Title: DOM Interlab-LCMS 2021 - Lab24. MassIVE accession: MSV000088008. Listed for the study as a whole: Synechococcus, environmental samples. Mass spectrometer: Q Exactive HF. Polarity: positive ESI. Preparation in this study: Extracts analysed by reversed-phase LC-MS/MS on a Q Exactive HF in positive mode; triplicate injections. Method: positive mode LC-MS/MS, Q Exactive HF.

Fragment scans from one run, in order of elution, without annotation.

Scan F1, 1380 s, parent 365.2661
• 365.2657 → 999;
• 304.1636 → 101;
• 293.2476 → 66;
• 279.2313 → 81;
• 261.2209 → 58;
• 177.1635 → 62;
• 121.1013 → 88;
• 109.1010 → 73;
• 95.0856 → 86;
• 93.0699 → 67

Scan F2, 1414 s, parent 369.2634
• 369.2604 → 78;
• 337.2372 → 690;
• 331.2242 → 237;
• 305.2110 → 999;
• 304.1787 → 147;
• 286.2335 → 71;
• 277.2163 → 142;
• 215.2467 → 449;
• 157.9840 → 64;
• 121.8451 → 69

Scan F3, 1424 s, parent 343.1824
• 343.1822 → 196;
• 307.2246 → 999;
• 305.2089 → 374;
• 304.1707 → 53;
• 275.2013 → 60;
• 211.9272 → 39;
• 207.0997 → 59;
• 147.1170 → 40;
• 125.9881 → 41;
• 54.0742 → 40

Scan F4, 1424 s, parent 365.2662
• 365.2664 → 999;
• 333.2066 → 58;
• 304.2075 → 61;
• 301.6995 → 59;
• 217.0588 → 115;
• 217.0473 → 94;
• 186.7954 → 53;
• 159.1412 → 50;
• 115.0330 → 59;
• 83.0359 → 54

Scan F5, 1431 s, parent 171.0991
• 171.0992 → 999;
• 153.1276 → 64;
• 153.0908 → 62;
• 125.0963 → 65;
• 111.1169 → 53;
• 107.0853 → 59;
• 93.0700 → 74;
• 83.0855 → 106;
• 69.0700 → 64;
• 55.0546 → 52

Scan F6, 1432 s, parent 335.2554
• 335.2557 → 999;
• 317.2480 → 116;
• 304.1724 → 125;
• 303.2332 → 154;
• 228.8470 → 64;
• 182.0031 → 68;
• 144.0691 → 80;
• 131.0786 → 70;
• 107.0854 → 90;
• 83.0854 → 75

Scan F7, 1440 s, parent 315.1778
• 315.1781 → 999;
• 253.8062 → 53;
• 225.0509 → 47;
• 200.8408 → 41;
• 136.9117 → 44;
• 133.8882 → 43;
• 109.1014 → 69;
• 81.0701 → 47;
• 69.0700 → 44

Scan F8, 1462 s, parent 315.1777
• 315.1779 → 999;
• 304.1644 → 75;
• 265.2155 → 61;
• 251.2009 → 78;
• 186.8493 → 47;
• 141.0909 → 48;
• 123.1170 → 47;
• 109.1011 → 67;
• 95.0855 → 65;
• 81.0698 → 48

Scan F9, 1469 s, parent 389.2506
• 389.2507 → 999;
• 368.8155 → 35;
• 304.1720 → 117;
• 273.7756 → 41;
• 219.7874 → 40;
• 150.1383 → 42;
• 127.0239 → 36;
• 87.0416 → 36;
• 70.8769 → 49;
• 66.9599 → 35

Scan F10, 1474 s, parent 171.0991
• 171.0993 → 999;
• 135.1171 → 72;
• 111.0804 → 121;
• 111.0441 → 77;
• 107.0857 → 102;
• 105.9440 → 64;
• 89.0712 → 100;
• 83.0856 → 174;
• 69.0701 → 96;
• 56.0331 → 47

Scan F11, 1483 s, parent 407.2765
• 407.2766 → 999;
• 314.0092 → 73;
• 309.7825 → 79;
• 304.1767 → 106;
• 219.0799 → 155;
• 219.0679 → 123;
• 216.8223 → 68;
• 155.9090 → 70;
• 134.1572 → 59;
• 71.9650 → 54

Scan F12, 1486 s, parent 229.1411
• 229.1416 → 999;
• 215.1646 → 84;
• 151.1119 → 56;
• 133.1016 → 37;
• 95.0858 → 61;
• 81.0700 → 46
